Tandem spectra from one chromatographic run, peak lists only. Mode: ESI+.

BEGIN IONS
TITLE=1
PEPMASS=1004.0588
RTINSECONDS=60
267.1693 26
544.5120 20
606.1597 19
621.9517 29
669.9796 23
679.0612 25
891.2457 30
943.9905 100
945.0044 21
946.0097 18
END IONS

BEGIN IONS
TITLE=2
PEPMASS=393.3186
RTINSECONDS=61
130.9643 56
135.0544 40
149.0205 100
167.0348 43
179.0567 58
296.8604 59
329.1714 79
347.2004 70
370.9157 46
387.7706 41
END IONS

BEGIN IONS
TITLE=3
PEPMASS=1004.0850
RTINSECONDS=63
533.9466 35
709.8250 26
861.1510 29
894.7550 26
905.8318 25
910.1953 25
943.9791 100
944.0466 34
944.9828 51
945.0886 26
END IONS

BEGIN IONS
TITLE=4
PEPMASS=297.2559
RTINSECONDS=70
165.1689 44
195.1040 39
221.2264 45
226.9521 40
231.0577 48
248.1333 38
257.2435 100
275.2496 39
277.0671 39
279.2267 48
END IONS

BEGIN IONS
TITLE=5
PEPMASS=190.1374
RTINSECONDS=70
88.0911 24
96.9192 89
139.9872 76
144.9969 60
152.9470 60
155.1083 96
170.9629 100
END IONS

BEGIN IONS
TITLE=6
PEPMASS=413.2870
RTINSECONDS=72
135.0565 95
172.0257 64
208.9553 72
281.8453 50
326.9815 83
342.2181 93
370.0843 43
388.2206 83
391.2560 100
411.3446 64
END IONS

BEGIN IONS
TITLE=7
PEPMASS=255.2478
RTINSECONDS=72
103.0725 100
125.0905 79
147.1026 98
167.1406 89
181.1545 98
212.1097 77
213.9272 98
219.2045 96
252.8776 75
255.2491 82
END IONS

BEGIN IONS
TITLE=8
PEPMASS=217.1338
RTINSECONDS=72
78.0364 19
115.9772 96
158.9178 87
170.0798 100
174.9731 83
190.9341 58
195.0263 35
200.9286 92
215.0602 62
END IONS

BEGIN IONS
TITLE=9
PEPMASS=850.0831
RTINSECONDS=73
245.9294 49
431.9577 53
503.9403 44
519.9117 49
635.9767 40
675.9765 77
803.2916 40
808.0026 100
808.9896 54
809.0408 45
END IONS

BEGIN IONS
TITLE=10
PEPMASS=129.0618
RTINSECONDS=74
114.9790 68
116.2837 68
127.0715 100
END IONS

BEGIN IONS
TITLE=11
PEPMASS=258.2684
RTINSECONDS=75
92.0666 37
121.0985 100
197.1012 73
223.2071 77
230.0460 69
239.1456 94
239.2318 85
240.0693 75
END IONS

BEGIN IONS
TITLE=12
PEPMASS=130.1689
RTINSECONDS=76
112.0039 100
END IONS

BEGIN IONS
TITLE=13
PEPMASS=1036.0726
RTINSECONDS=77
115.0365 16
249.9380 17
299.1877 16
371.0910 24
665.6794 19
918.1030 19
924.1157 18
943.9865 100
945.0208 19
945.9688 19
END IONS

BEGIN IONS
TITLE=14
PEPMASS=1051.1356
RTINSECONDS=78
95.9737 30
129.0509 100
129.0662 36
503.0159 25
573.2473 22
621.8993 33
890.0960 24
897.1718 38
943.9860 86
1004.0590 21
END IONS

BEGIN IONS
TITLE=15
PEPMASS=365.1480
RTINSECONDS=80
149.0218 100
226.9579 73
227.9868 69
250.2084 69
283.1321 84
301.1450 65
305.2457 51
313.2556 78
341.0559 90
363.1752 67
END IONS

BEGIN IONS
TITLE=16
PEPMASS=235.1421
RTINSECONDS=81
101.0349 98
129.0544 51
142.9348 64
168.9272 49
172.0124 64
174.0926 100
219.0541 60
233.0968 85
END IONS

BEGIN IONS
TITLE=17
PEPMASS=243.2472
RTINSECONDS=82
113.9723 64
128.1027 67
142.0753 98
180.9724 82
196.1389 100
204.8297 41
207.1420 55
221.9814 64
241.0410 74
241.1367 50
END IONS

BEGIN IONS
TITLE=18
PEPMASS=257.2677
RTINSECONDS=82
139.1132 100
159.0908 50
167.1431 59
186.9044 89
210.9005 75
226.8622 98
237.2269 45
241.1151 41
255.1123 55
255.1536 39
END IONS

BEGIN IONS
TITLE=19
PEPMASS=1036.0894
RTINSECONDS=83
524.8301 40
927.3838 21
928.3168 60
937.9778 19
944.0051 100
944.9649 25
944.9796 21
945.0076 31
945.1125 18
992.4141 28
END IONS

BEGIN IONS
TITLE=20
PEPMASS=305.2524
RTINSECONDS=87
195.7907 19
204.9975 79
220.0650 96
243.0150 49
243.9430 100
282.0353 77
289.1107 79
303.1815 64
303.2350 92
END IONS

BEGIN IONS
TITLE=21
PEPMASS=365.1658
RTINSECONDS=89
139.0357 70
208.2225 9
283.1221 40
294.7454 100
297.1852 49
302.8942 75
307.2577 92
320.1581 89
END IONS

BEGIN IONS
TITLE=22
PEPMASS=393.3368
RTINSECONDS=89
127.1498 69
150.0263 100
151.0219 78
192.8241 94
193.0644 88
253.1906 86
323.9669 67
327.1538 80
345.2232 94
371.1830 71
END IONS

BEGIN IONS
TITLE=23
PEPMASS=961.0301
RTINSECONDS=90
226.9580 66
526.9467 75
581.9429 75
713.9643 70
714.1025 98
760.0850 82
814.7587 82
839.6837 100
871.5132 80
957.9854 86
END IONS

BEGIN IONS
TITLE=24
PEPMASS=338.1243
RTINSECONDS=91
89.9338 60
110.0882 63
195.1012 55
255.1314 75
277.2195 100
278.8778 72
293.1871 62
313.1573 72
317.2112 75
336.2356 92
END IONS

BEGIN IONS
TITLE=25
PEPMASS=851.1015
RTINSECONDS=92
135.9733 39
164.0384 48
328.9806 52
411.9458 44
431.9380 45
545.0484 39
635.9642 52
804.1596 45
807.9937 100
835.0505 53
END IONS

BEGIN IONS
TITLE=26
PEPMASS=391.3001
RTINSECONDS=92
149.0243 53
265.0981 100
304.1210 57
329.1754 47
345.1791 15
361.2789 53
388.8987 50
END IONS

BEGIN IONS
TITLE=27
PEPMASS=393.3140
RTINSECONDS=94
134.9894 49
149.0235 100
177.1186 48
179.0510 67
257.0890 49
283.2260 52
301.2142 49
347.1849 53
347.3109 60
375.9117 54
END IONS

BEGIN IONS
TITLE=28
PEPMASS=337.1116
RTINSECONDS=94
168.0598 39
172.8614 34
252.8743 29
267.0675 31
292.8874 27
293.1802 34
294.7353 47
317.2041 38
335.0221 31
337.1097 100
END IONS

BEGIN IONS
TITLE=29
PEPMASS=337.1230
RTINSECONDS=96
211.9996 71
215.1301 80
264.0724 93
277.2106 78
289.2868 78
311.2103 83
327.1936 100
332.2246 90
334.9639 78
335.1386 69
END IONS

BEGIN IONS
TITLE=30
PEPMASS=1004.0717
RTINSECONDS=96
100.0398 32
217.0892 31
687.9612 41
789.9858 26
872.6235 25
883.8350 38
921.9949 25
943.9951 100
944.9619 34
945.0110 29
END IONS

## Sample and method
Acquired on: maXis
Study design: Reference mass spectra of a commercial shaving cream extracted in 50:50 ethanol/water, with a solvent blank. The study is a personal care product library entry, with no comparative design.
Sample: method: maXis qTOF; run type: blank
Dataset: ref Personal care products Shaving Cream Avene
MassIVE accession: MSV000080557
